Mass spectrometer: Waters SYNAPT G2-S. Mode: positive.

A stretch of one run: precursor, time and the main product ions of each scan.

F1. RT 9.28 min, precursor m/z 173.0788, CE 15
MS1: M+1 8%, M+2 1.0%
   Ion m/z norm. int.
=====================
   116.052         53
   136.087         72
   137.015         53
   140.046         60
   143.072         67
   145.087         44
   149.074         63
   157.099         46
   158.095        100

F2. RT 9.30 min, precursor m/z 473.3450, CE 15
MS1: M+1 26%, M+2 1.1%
   Ion m/z norm. int.
=====================
   119.899          1
   152.969          1
   200.856          1
   229.959          1
   236.088          1
   336.855          1
   339.792          1
   396.067          1
   413.375          1
   473.343        100

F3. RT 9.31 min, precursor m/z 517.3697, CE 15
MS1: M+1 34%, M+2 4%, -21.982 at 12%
   Ion m/z norm. int.
=====================
   105.071          3
   147.068          5
   164.908          2
   311.083          2
   321.129          2
   412.003          3
   415.105          2
   454.769          3
   507.260          2
   517.369        100

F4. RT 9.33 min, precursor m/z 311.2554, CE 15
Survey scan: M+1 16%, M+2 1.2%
   Ion m/z norm. int.
=====================
   127.115         39
   130.064         88
   142.942         35
   181.099         45
   187.122         39
   222.080         34
   234.236         32
   268.266         68
   307.016         45
   311.259        100

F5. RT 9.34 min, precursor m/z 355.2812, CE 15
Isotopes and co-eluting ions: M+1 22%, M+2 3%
   Ion m/z norm. int.
=====================
   144.077         13
   148.084         12
   184.886          9
   185.133          8
   206.919          8
   213.164         10
   250.259          6
   298.138         12
   303.345          9
   355.278        100

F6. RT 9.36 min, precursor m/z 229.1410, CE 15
   Ion m/z norm. int.
=====================
   114.010         66
   139.961         58
   149.832         73
   150.128         74
   154.026         76
   174.126         69
   194.113        100
   200.155         71
   215.069         56
   226.977         89

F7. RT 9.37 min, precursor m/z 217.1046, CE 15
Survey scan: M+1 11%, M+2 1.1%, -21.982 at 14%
   Ion m/z norm. int.
=====================
   134.090         47
   135.925         35
   137.095         50
   142.067         39
   147.078         33
   159.078         44
   176.061         39
   177.092         41
   204.081        100
   217.102         41

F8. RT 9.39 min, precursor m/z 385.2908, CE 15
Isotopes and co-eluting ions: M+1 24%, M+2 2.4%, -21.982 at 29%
   Ion m/z norm. int.
=====================
   105.071         10
   112.895         11
   119.085         12
   171.986          8
   184.885          8
   184.893         12
   238.083         16
   269.243         10
   289.057         16
   385.288        100

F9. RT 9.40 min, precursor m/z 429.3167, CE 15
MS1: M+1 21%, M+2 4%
   Ion m/z norm. int.
=====================
   107.062         10
   234.934          8
   267.196         10
   302.150         13
   311.284         14
   311.290         37
   311.298         29
   312.292         19
   422.983         15
   429.318        100

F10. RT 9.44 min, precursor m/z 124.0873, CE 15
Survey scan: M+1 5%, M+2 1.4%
   Ion m/z norm. int.
=====================
   102.100         32
   105.108         32
   107.061         48
   112.030         19
   114.914         51
   116.157         27
   119.140        100
   119.157         32
   124.087         66

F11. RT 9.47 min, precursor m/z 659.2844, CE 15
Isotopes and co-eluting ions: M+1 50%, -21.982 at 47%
   Ion m/z norm. int.
=====================
   109.137         32
   184.887        100
   207.947         29
   250.174         22
   252.878         37
   491.449         23
   495.396         29
   511.264         30
   596.238         21
   659.283         60

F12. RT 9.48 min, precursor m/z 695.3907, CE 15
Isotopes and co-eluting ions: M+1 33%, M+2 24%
   Ion m/z norm. int.
=====================
   214.185         52
   233.981         81
   311.299         46
   334.248         49
   461.353         46
   476.544         57
   489.239         83
   657.498        100
   658.734         48
   695.398         46

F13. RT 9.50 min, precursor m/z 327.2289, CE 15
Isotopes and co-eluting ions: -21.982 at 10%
   Ion m/z norm. int.
=====================
   116.109         69
   142.131        100
   144.128         55
   162.162         65
   195.771         61
   202.006         83
   218.962         62
   273.882         80
   284.147         83
   309.914         59

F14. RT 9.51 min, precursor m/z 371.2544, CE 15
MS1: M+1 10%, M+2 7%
   Ion m/z norm. int.
=====================
   131.088         21
   148.102         20
   165.073         18
   170.943         20
   200.862         18
   311.314         21
   325.326         31
   327.229        100
   333.219         20
   349.126         24

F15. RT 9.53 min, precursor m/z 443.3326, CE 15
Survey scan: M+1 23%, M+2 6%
   Ion m/z norm. int.
=====================
   112.899          3
   174.938          3
   184.891          5
   222.912          3
   224.026          3
   311.292          4
   341.259          9
   395.308          5
   399.276          3
   443.332        100

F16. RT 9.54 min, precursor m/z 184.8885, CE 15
   Ion m/z norm. int.
=====================
   101.955         40
   142.047         52
   146.074         57
   147.093        100

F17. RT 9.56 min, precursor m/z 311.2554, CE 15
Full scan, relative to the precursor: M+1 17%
   Ion m/z norm. int.
=====================
   121.846         14
   130.966         16
   137.821         16
   189.774         16
   202.814         23
   248.070         16
   290.772         16
   300.720         17
   307.888         17
   311.257        100

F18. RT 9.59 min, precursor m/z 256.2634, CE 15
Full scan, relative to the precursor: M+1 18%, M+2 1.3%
   Ion m/z norm. int.
=====================
   139.039         84
   159.093         47
   168.078         78
   171.079         53
   174.080         61
   197.107         36
   198.127         38
   213.089         42
   256.261        100
   256.267         76

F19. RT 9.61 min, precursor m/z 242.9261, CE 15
   Ion m/z norm. int.
=====================
   106.040         37
   124.087        100
   130.069         41
   134.100         37
   149.095         56
   160.077         42
   161.108         46
   173.107         39
   176.163         50
   178.075         39

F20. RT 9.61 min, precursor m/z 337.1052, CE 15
   Ion m/z norm. int.
=====================
   109.098         53
   123.079         67
   154.967         82
   175.151         49
   184.889         49
   200.862        100
   252.169         69
   274.091         64
   295.171         82
   302.289         67

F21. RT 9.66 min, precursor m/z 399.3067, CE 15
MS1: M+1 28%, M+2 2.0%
   Ion m/z norm. int.
=====================
   130.065         10
   175.149         11
   191.107         10
   193.045         11
   283.263        100
   300.147         10
   311.294         11
   325.012         10
   393.985         18
   399.308         44

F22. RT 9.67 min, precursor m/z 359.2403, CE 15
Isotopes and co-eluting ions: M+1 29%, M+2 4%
   Ion m/z norm. int.
=====================
   221.101          7
   226.098         16
   238.188          6
   244.811          7
   256.243         10
   279.137          7
   313.196          6
   327.984         10
   345.221          7
   359.241        100

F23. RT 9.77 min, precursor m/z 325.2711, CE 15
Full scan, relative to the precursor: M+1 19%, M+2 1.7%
   Ion m/z norm. int.
=====================
   146.931         39
   171.106         25
   173.931         26
   188.210         61
   189.016         27
   229.993         38
   253.024         30
   301.674         28
   319.914         41
   325.272        100

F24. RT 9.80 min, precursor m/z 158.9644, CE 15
   Ion m/z norm. int.
=====================
   115.053         73
   131.060         88
   143.073        100
   143.102         38

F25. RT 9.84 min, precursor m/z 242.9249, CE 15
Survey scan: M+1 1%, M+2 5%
   Ion m/z norm. int.
=====================
   117.071         33
   124.087        100
   130.064         62
   133.077         38
   144.081         55
   147.088         70
   165.101         48
   184.167         30
   188.095         32
   239.100         43

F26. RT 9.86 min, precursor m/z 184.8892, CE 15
   Ion m/z norm. int.
=====================
   119.032         72
   126.094         47
   141.104         72
   143.069         81
   147.079         53
   155.057        100
   173.094         69

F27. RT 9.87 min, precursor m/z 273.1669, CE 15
   Ion m/z norm. int.
=====================
   105.072         83
   174.131         75
   175.118         58
   188.082         54
   190.120         83
   202.160         52
   216.838        100
   228.101         50
   230.002         58
   231.127         54

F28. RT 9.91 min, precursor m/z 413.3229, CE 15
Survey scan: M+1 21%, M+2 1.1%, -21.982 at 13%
   Ion m/z norm. int.
=====================
   181.940          2
   188.857          4
   190.211          4
   284.268          2
   305.236          2
   349.419          2
   362.708          2
   372.943          2
   377.711          2
   413.323        100

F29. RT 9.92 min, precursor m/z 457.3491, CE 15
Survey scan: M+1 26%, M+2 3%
   Ion m/z norm. int.
=====================
   130.132          5
   184.889         11
   186.997          3
   226.742          3
   252.878          4
   281.067          4
   307.352          3
   415.182          3
   416.265          5
   457.349        100

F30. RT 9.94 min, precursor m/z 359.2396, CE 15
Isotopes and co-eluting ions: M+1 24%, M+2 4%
   Ion m/z norm. int.
=====================
   157.070          6
   168.894          6
   186.911          5
   221.966          5
   246.079          5
   265.103          8
   268.299         12
   301.178          5
   331.693          8
   359.240        100

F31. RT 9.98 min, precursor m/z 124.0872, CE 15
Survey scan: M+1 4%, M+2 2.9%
   Ion m/z norm. int.
=====================
   106.261         32
   124.086        100

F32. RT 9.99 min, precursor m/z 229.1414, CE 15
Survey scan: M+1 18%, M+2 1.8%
   Ion m/z norm. int.
=====================
   106.065         54
   123.131         84
   131.062         58
   144.084         62
   146.094         48
   148.087        100
   149.081         48
   156.135         66
   196.098         70
   196.883         58

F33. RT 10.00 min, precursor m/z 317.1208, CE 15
   Ion m/z norm. int.
=====================
   108.959         54
   131.064         67
   162.110        100
   174.996         85
   180.905         49
   184.887         51
   201.113         56
   265.142         69
   274.250         62
   317.122         64

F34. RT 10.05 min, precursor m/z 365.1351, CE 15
   Ion m/z norm. int.
=====================
   144.926         57
   173.106         32
   202.061         38
   210.140         41
   231.099         29
   261.125         40
   263.153         49
   268.135         41
   298.068         38
   365.135        100

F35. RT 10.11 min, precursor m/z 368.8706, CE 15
   Ion m/z norm. int.
=====================
   129.849         46
   165.113         44
   180.834        100
   188.143         47
   198.100         55
   242.057         34
   251.012         38
   254.100         62
   272.090         27
   295.814         58

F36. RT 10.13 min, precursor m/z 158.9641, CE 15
   Ion m/z norm. int.
=====================
   106.065         54
   117.058         51
   118.064         46
   122.082         90
   123.077        100
   128.063         56
   133.075         67
   139.816         72
   143.062         49
   145.075         77

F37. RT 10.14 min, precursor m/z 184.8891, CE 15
   Ion m/z norm. int.
=====================
   121.040        100
   129.059         54
   130.066         78
   133.072         48
   145.075         37
   151.065         50
   159.092         80
   160.083         74
   167.074         66
   169.092         58

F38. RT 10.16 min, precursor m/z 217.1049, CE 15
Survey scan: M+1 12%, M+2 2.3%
   Ion m/z norm. int.
=====================
   115.960         60
   139.889         70
   143.070         79
   145.164         70
   163.024         55
   171.072         77
   174.127        100
   188.100         70
   198.093         77
   202.073         60

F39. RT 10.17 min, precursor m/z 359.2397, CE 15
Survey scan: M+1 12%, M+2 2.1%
   Ion m/z norm. int.
=====================
   149.026         12
   196.135          7
   199.114          6
   200.170         12
   226.160          6
   285.087          7
   291.119          7
   335.193          7
   340.343          7
   359.240        100

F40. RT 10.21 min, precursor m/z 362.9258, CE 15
   Ion m/z norm. int.
=====================
   160.038         58
   166.062         69
   245.108        100
   255.005         58
   282.277         92
   324.364         62
   325.148         62
   325.271         65
   344.812         69
   346.189         69

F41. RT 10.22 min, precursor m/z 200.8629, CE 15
   Ion m/z norm. int.
=====================
   121.078         38
   140.886         54
   145.088         43
   146.060         51
   146.099         46
   158.099         41
   159.091         67
   162.107        100
   185.100         59
   186.098         97

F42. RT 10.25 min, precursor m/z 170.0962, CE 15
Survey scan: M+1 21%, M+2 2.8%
   Ion m/z norm. int.
=====================
   102.045         23
   115.055         54
   126.047         23
   142.081         23
   143.089         44
   144.078         20
   152.064         27
   156.074         34
   165.111         47
   170.095        100

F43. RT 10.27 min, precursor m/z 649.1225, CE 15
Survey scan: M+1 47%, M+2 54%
   Ion m/z norm. int.
=====================
   106.951        100
   108.949         42
   251.167         71
   264.841         58
   294.939         67
   435.239         51
   443.130         58
   540.292         69
   566.452         75
   602.874         47

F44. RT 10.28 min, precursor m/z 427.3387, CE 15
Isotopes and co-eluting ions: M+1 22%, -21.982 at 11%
   Ion m/z norm. int.
=====================
   158.963         68
   188.120         28
   232.985         42
   270.137         28
   303.803         65
   311.295         43
   312.301         32
   354.268         41
   385.173         29
   427.339        100

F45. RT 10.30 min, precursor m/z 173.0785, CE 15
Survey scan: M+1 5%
   Ion m/z norm. int.
=====================
   114.103         49
   118.067         70
   123.079         49
   132.055         55
   132.084         68
   135.005        100
   135.911         51
   145.085         52
   158.095         72
   167.217         45

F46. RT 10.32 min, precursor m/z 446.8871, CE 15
   Ion m/z norm. int.
=====================
   109.103         77
   119.880         40
   138.872         48
   158.956         56
   158.967        100
   309.235         44
   347.247         40
   363.187         44
   379.087         71
   397.140         98

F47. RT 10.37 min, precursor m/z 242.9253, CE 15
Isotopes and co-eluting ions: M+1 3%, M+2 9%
   Ion m/z norm. int.
=====================
   134.161         48
   137.070         48
   146.811        100
   157.119         55
   161.832         42
   166.012         38
   172.086         62
   187.113         52
   188.136         45
   195.876         58

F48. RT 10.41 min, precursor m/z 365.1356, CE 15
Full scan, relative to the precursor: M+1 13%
   Ion m/z norm. int.
=====================
   123.943         74
   211.090         37
   253.140         37
   256.061         52
   263.089         46
   310.145         76
   322.191        100
   325.117         54
   349.269         50
   365.131         93

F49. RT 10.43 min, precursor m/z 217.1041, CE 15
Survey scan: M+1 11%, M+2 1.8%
   Ion m/z norm. int.
=====================
   102.063         53
   122.012         67
   123.046         59
   129.066         61
   142.142         94
   146.903         61
   171.107         90
   188.055        100
   206.205         75
   210.777         92

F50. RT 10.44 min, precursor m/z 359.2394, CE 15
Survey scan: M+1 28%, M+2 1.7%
   Ion m/z norm. int.
=====================
   132.044          5
   162.022          6
   162.102          8
   218.141          4
   245.725          7
   250.074          5
   301.312         14
   312.858          6
   324.236          6
   359.240        100

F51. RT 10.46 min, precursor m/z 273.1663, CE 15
   Ion m/z norm. int.
=====================
   105.070         55
   106.066         55
   119.070         64
   120.083         79
   180.080         76
   184.085         83
   194.100         57
   195.158         54
   239.934         67
   273.168        100

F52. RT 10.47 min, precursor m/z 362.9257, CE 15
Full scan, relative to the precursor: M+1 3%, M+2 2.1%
   Ion m/z norm. int.
=====================
   105.033         61
   185.043         81
   203.052         61
   224.238         64
   240.144         68
   250.783         68
   252.122         86
   278.116        100
   306.202         68
   309.147         64

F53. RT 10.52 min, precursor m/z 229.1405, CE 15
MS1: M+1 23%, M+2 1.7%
   Ion m/z norm. int.
=====================
   131.073         45
   135.101         55
   150.068         48
   158.098         98
   174.071         59
   174.103        100
   188.105         59
   188.118         49
   189.100         80
   196.115         49

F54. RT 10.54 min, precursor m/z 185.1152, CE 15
   Ion m/z norm. int.
=====================
   100.957         61
   107.060        100
   120.055         58
   132.083         42
   133.076         67
   148.086         67
   156.079         64
   169.079         53
   171.088         50

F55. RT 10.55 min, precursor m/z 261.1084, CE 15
   Ion m/z norm. int.
=====================
   106.063         73
   110.094         51
   142.080         73
   150.105        100
   175.033         54
   189.093         73
   190.159         70
   220.114         62
   237.113         59
   244.150         54

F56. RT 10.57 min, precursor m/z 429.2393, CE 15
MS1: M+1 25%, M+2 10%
   Ion m/z norm. int.
=====================
   178.982         61
   232.146         64
   235.838         54
   254.101         59
   311.292        100
   314.806         57
   320.278         62
   360.118         69
   371.879         64
   429.239         70

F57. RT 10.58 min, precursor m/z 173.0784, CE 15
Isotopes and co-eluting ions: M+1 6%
   Ion m/z norm. int.
=====================
   116.049         69
   119.070         41
   134.095        100
   146.058         36
   149.090         48
   157.061         48
   158.095         57
   159.067         40
   159.103         38
   160.090         83

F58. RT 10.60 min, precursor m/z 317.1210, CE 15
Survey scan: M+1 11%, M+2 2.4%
   Ion m/z norm. int.
=====================
   122.063         53
   176.119         70
   200.145         70
   204.135         72
   216.122         93
   233.140        100
   250.106         98
   252.242         60
   279.094         72
   302.178         95

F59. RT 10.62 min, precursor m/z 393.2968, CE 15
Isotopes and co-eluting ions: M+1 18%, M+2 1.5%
   Ion m/z norm. int.
=====================
   145.064         42
   178.795         75
   222.837         50
   284.355         59
   303.937         45
   307.065         52
   344.220         48
   384.696         55
   393.291         81
   393.301        100

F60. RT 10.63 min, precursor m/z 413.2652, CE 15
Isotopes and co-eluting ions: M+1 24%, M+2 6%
   Ion m/z norm. int.
=====================
   126.922         68
   178.137         73
   178.841         59
   320.895        100
   323.387         73
   326.306         93
   331.945         61
   354.066         91
   402.238         66
   413.260         77

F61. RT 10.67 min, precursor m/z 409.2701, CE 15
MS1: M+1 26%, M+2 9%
   Ion m/z norm. int.
=====================
   173.084         52
   194.146         61
   200.866         48
   216.835         52
   299.184        100
   301.141         65
   312.203         52
   316.035         81
   316.315         55
   343.115         52

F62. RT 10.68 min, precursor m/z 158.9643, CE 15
   Ion m/z norm. int.
=====================
   103.028         64
   110.096         63
   117.073         63
   121.075         82
   143.072         75
   144.081        100
   145.087         68
   146.070         93
   146.087         96
   157.071         71

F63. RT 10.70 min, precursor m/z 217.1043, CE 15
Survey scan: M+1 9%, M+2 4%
   Ion m/z norm. int.
=====================
   113.907         51
   124.945         50
   148.088         56
   159.950         75
   160.087         73
   173.110         48
   174.115         59
   206.248         47
   207.028         51
   217.104        100

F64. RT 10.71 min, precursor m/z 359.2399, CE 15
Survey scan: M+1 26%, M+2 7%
   Ion m/z norm. int.
=====================
   148.087          7
   150.042          7
   224.031          6
   250.909          7
   268.143          5
   289.131          5
   289.860          7
   305.159          7
   332.058          5
   359.239        100

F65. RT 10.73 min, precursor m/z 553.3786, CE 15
   Ion m/z norm. int.
=====================
   154.970          4
   165.013          4
   200.860          5
   227.199          6
   334.181          5
   345.172          5
   355.167          6
   359.142          4
   551.520          9
   553.379        100

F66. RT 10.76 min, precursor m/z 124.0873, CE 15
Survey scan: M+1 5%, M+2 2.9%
   Ion m/z norm. int.
=====================
   100.011         23
   103.018         42
   109.112         53
   110.045         29
   121.041         33
   124.089        100

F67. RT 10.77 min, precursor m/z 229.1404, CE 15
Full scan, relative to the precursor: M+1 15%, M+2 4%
   Ion m/z norm. int.
=====================
   118.062         29
   129.071         44
   146.174         35
   172.048         31
   174.114         55
   174.126         41
   189.145         38
   190.157         36
   214.137         42
   229.140        100

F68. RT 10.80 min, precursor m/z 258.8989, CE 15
   Ion m/z norm. int.
=====================
   121.063         84
   121.090         63
   132.102         66
   133.074        100
   146.094         63
   147.098         66
   151.061         53
   176.106         95
   178.092         58
   231.111         63

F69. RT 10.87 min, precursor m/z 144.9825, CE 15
   Ion m/z norm. int.
=====================
   133.050        100

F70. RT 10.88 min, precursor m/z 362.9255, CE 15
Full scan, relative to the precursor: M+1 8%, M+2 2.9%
   Ion m/z norm. int.
=====================
   110.096         51
   164.986         54
   221.068         41
   265.795         41
   266.183         68
   269.228         46
   316.663         86
   317.142         51
   322.136        100
   350.128         54

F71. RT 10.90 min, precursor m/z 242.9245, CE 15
   Ion m/z norm. int.
=====================
   124.089        100
   146.873         64
   157.074         57
   170.976         71
   174.067         64
   190.192         79
   203.046         71
   223.127         72
   237.267         67
   241.026         69

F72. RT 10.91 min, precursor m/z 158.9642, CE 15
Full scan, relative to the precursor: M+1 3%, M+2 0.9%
   Ion m/z norm. int.
=====================
   115.053         37
   116.058         32
   129.071         42
   132.080         27
   134.069         77
   141.059        100
   143.079         29
   145.072         40
   145.086         58

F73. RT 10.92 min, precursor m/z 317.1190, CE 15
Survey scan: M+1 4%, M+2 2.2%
   Ion m/z norm. int.
=====================
   120.081         48
   143.076         51
   204.103         76
   218.086         42
   229.963         56
   237.912         48
   280.116         39
   301.107         37
   317.119        100
   317.124         52

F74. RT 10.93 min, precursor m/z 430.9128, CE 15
   Ion m/z norm. int.
=====================
   157.905         20
   158.963         79
   159.093         31
   248.988         25
   311.291         56
   311.299        100
   313.305         24
   326.274         23
   392.049         32
   422.922         19

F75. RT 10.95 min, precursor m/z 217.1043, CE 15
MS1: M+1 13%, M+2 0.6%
   Ion m/z norm. int.
=====================
   121.834         46
   141.829         43
   141.916         59
   158.087         44
   166.170         54
   170.103         46
   190.229         46
   193.983         48
   198.763         43
   217.106        100

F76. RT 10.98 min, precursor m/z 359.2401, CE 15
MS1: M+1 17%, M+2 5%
   Ion m/z norm. int.
=====================
   157.075          6
   184.892         13
   230.073         11
   231.094          8
   280.171          8
   290.682          6
   292.194          9
   301.085          8
   318.216          7
   359.239        100

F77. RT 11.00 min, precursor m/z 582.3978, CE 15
   Ion m/z norm. int.
=====================
   174.937         45
   184.889         13
   189.056         16
   205.045         20
   242.923         46
   357.143         15
   378.903         23
   466.078         14
   503.384         16
   582.403        100

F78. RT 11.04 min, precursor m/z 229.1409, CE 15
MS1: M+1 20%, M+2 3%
   Ion m/z norm. int.
=====================
   103.013         61
   115.056         86
   121.125         63
   143.073         57
   146.082         53
   146.098         73
   150.080         67
   166.063         65
   212.067         78
   229.140        100

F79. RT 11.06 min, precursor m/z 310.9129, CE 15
   Ion m/z norm. int.
=====================
   107.967         37
   166.192         53
   173.077         49
   184.892         75
   185.088         41
   194.999         46
   265.155         54
   291.324         59
   294.187         61
   304.115        100

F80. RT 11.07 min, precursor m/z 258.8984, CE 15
   Ion m/z norm. int.
=====================
   122.097         51
   135.005         49
   137.071         59
   158.100        100
   162.109         72
   167.070         67
   174.066         80
   184.049         54
   201.086         51
   202.141         67

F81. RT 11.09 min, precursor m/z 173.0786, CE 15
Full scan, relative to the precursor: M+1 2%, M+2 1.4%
   Ion m/z norm. int.
=====================
   107.857         56
   109.146         52
   130.066        100
   132.836         32
   136.150         40
   144.080         35
   147.093        100
   151.965         53
   158.096         33
   161.828         40

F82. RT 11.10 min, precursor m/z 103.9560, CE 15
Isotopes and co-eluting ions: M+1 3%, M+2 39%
   Ion m/z norm. int.
=====================
   101.439        100

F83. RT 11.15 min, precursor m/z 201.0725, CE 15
   Ion m/z norm. int.
=====================
   122.072         60
   123.091         39
   137.923         74
   146.087         44
   148.088         51
   161.075        100
   161.096         42
   173.109         49
   182.112         42
   186.131         37

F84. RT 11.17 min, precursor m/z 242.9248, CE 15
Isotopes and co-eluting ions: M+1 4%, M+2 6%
   Ion m/z norm. int.
=====================
   107.062         34
   124.089        100
   134.095         33
   148.094         38
   152.975         38
   182.893         45
   189.057         55
   192.093         32
   217.260         33
   235.787         47

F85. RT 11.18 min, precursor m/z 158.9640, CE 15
   Ion m/z norm. int.
=====================
   117.068         39
   121.076         37
   130.068         53
   133.077         74
   144.081        100
   146.100         61
   146.143         89
   147.094         39
   148.062         47
   156.083         47

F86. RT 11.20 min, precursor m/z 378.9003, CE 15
   Ion m/z norm. int.
=====================
   135.104         82
   173.096         74
   174.940         68
   259.725         68
   279.100         58
   295.210         71
   310.996         97
   357.663        100
   364.207         59
   371.136         62

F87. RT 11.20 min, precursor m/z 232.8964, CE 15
   Ion m/z norm. int.
=====================
   117.059         60
   117.070         40
   132.083         45
   135.101         43
   137.045         79
   149.111         45
   151.088         56
   157.105         70
   164.082        100
   175.120         43

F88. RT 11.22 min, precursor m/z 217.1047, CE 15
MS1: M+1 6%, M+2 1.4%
   Ion m/z norm. int.
=====================
   134.067         44
   134.892         36
   138.069         38
   143.076         36
   147.112         41
   201.130         38
   202.123         34
   202.975         50
   205.788         55
   217.104        100

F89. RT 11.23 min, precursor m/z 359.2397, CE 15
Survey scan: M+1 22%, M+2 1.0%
   Ion m/z norm. int.
=====================
   111.118          8
   121.096          8
   162.946          9
   219.807          7
   238.829          7
   255.158         18
   265.260          7
   272.235         20
   316.352          9
   359.240        100

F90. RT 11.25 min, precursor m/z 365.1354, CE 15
   Ion m/z norm. int.
=====================
   146.057         41
   162.128         46
   211.239         30
   264.168        100
   310.197         46
   333.359         39
   365.133         87

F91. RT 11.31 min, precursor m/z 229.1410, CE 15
   Ion m/z norm. int.
=====================
   121.089         20
   158.046         34
   161.967         24
   170.977        100
   172.114         19
   173.084         35
   174.099         34
   174.127         20
   174.132         19
   229.143         24

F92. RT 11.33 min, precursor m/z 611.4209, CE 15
   Ion m/z norm. int.
=====================
   135.005         62
   266.999        100
   328.966         80
   356.072         80
   403.701         90
   512.410         85
   580.663         97
   581.342         60
   585.304         87
   611.426         65

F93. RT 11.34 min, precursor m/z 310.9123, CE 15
   Ion m/z norm. int.
=====================
   133.100         58
   168.919         79
   190.098         42
   242.165         55
   252.905         61
   254.138         58
   279.181        100

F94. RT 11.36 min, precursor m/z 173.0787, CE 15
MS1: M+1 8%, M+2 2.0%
   Ion m/z norm. int.
=====================
   101.888         79
   103.053         82
   115.837        100
   117.047         91
   120.057         68
   128.050         76
   130.933         56
   148.114         59
   150.160         91
   160.091         56

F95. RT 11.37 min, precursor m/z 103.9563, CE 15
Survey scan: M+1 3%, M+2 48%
   Ion m/z norm. int.
=====================
   103.455        100

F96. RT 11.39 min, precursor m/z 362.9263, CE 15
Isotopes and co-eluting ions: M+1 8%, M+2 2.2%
   Ion m/z norm. int.
=====================
   136.007         49
   148.962         74
   158.961         63
   171.091         51
   180.957         91
   252.151        100
   308.128         63
   317.227         49
   318.243         66
   347.677         49

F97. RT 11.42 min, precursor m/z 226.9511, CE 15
   Ion m/z norm. int.
=====================
   103.025         80
   125.110         54
   150.141         59
   159.071         77
   164.870         80
   173.990         95
   177.146         59
   189.111         71
   202.771         59
   203.093        100

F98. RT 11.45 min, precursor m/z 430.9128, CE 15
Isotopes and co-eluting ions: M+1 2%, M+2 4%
   Ion m/z norm. int.
=====================
   112.893         25
   121.912         20
   126.974         37
   138.988         29
   158.960         25
   191.966         21
   300.846         49
   311.292        100
   312.046         22
   312.301         25

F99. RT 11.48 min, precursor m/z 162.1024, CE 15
   Ion m/z norm. int.
=====================
   106.063         41
   107.074        100
   122.072         50
   124.099         67
   125.081         54
   131.070         67
   132.081         67
   133.062         54
   135.091         76
   150.021         43

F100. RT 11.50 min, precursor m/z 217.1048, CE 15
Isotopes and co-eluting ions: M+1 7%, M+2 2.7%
   Ion m/z norm. int.
=====================
   105.054         60
   151.978         56
   172.111         65
   181.856         73
   182.200        100
   189.218         60
   190.808         61
   204.165         94
   215.137         61
   217.101         72

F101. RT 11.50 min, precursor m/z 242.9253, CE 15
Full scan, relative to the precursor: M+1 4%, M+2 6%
   Ion m/z norm. int.
=====================
   107.061         64
   124.085         60
   129.071         81
   139.814         57
   149.106         55
   154.079        100
   185.082         55
   186.104         81
   209.096         93
   216.871         79

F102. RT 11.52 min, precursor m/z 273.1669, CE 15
   Ion m/z norm. int.
=====================
   133.080         20
   136.103         22
   170.098         19
   183.122         20
   187.093         25
   189.112         23
   211.106         22
   232.170         35
   257.161         25
   273.168        100

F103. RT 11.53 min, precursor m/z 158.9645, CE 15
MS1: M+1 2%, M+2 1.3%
   Ion m/z norm. int.
=====================
   117.071         73
   142.065         68
   143.058         68
   147.081         82
   156.078        100

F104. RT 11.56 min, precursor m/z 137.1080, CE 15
   Ion m/z norm. int.
=====================
   111.094         29
   121.065         39
   121.088        100
   137.111         82

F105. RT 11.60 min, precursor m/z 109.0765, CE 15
   Ion m/z norm. int.
=====================
   109.076        100

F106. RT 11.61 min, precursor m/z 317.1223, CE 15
   Ion m/z norm. int.
=====================
   108.041         20
   112.897         30
   133.029         25
   158.072         17
   161.017         32
   197.105         19
   216.145         20
   249.116         33
   275.165         32
   317.122        100

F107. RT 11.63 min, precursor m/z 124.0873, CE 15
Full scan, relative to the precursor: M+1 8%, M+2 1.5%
   Ion m/z norm. int.
=====================
   103.033         67
   108.077         64
   113.847         55
   124.087        100

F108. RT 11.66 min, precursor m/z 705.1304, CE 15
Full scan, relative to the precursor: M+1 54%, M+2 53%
   Ion m/z norm. int.
=====================
   232.899         42
   250.994         42
   288.018         56
   426.810         44
   436.858         49
   501.873         49
   588.791         47
   659.429         80
   674.389         47
   705.127        100

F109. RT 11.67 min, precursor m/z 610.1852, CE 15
   Ion m/z norm. int.
=====================
   221.085         35
   266.993         16
   266.999         45
   281.051         40
   282.050         13
   355.070        100
   356.070         26
   356.078         13
   357.064         16
   400.983         30

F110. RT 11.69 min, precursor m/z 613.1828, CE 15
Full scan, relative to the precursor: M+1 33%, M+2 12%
   Ion m/z norm. int.
=====================
   147.065         57
   221.083         53
   239.854         57
   266.998        100
   355.070         62
   356.069         84
   357.066         98
   357.080         62
   417.036         52
   588.008         52

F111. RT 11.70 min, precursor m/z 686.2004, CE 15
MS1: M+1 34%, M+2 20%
   Ion m/z norm. int.
=====================
   266.998         82
   282.055         56
   341.013         51
   341.019        100
   342.020         73
   343.017         53
   355.071         56
   356.070         62
   430.084         54
   431.090         47

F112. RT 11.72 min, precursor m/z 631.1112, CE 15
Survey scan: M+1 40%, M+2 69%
   Ion m/z norm. int.
=====================
   132.025         12
   226.952         30
   277.760         13
   294.940         12
   424.797         14
   493.181         16
   526.832         12
   601.673         17
   626.848         12
   631.108        100

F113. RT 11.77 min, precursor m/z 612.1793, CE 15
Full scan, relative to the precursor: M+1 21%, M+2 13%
   Ion m/z norm. int.
=====================
   147.066         42
   221.087         48
   266.999         99
   268.998         43
   282.053         38
   283.049         45
   355.070        100
   356.063         36
   356.071         94
   357.072         80

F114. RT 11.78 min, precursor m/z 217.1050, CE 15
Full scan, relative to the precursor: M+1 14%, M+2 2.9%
   Ion m/z norm. int.
=====================
   117.060         52
   131.053         47
   145.051         45
   146.082         57
   174.103         93
   189.148        100
   192.194         33
   194.908         52
   200.085         35
   200.140         33

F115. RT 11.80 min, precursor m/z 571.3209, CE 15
   Ion m/z norm. int.
=====================
   158.964         64
   185.114         29
   191.028         34
   214.906         33
   271.154         66
   373.122         66
   413.365        100
   454.179         34
   503.197         31
   503.876         33

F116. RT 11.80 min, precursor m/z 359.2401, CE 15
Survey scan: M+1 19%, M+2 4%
   Ion m/z norm. int.
=====================
   119.086          8
   227.823          4
   240.228          4
   284.103          8
   304.202          6
   309.134          4
   328.406          5
   351.230          5
   353.320          4
   359.240        100

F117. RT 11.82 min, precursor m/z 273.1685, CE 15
   Ion m/z norm. int.
=====================
   152.863         37
   154.896         29
   157.032         38
   158.077         31
   203.769         33
   205.919         60
   212.204         27
   254.055         32
   261.159         60
   273.168        100

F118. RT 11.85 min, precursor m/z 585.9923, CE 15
   Ion m/z norm. int.
=====================
   112.896         98
   180.993         73
   183.967         43
   232.899         89
   248.959         45
   369.037         45
   384.840         68
   507.332        100
   535.293         45
   584.307         45
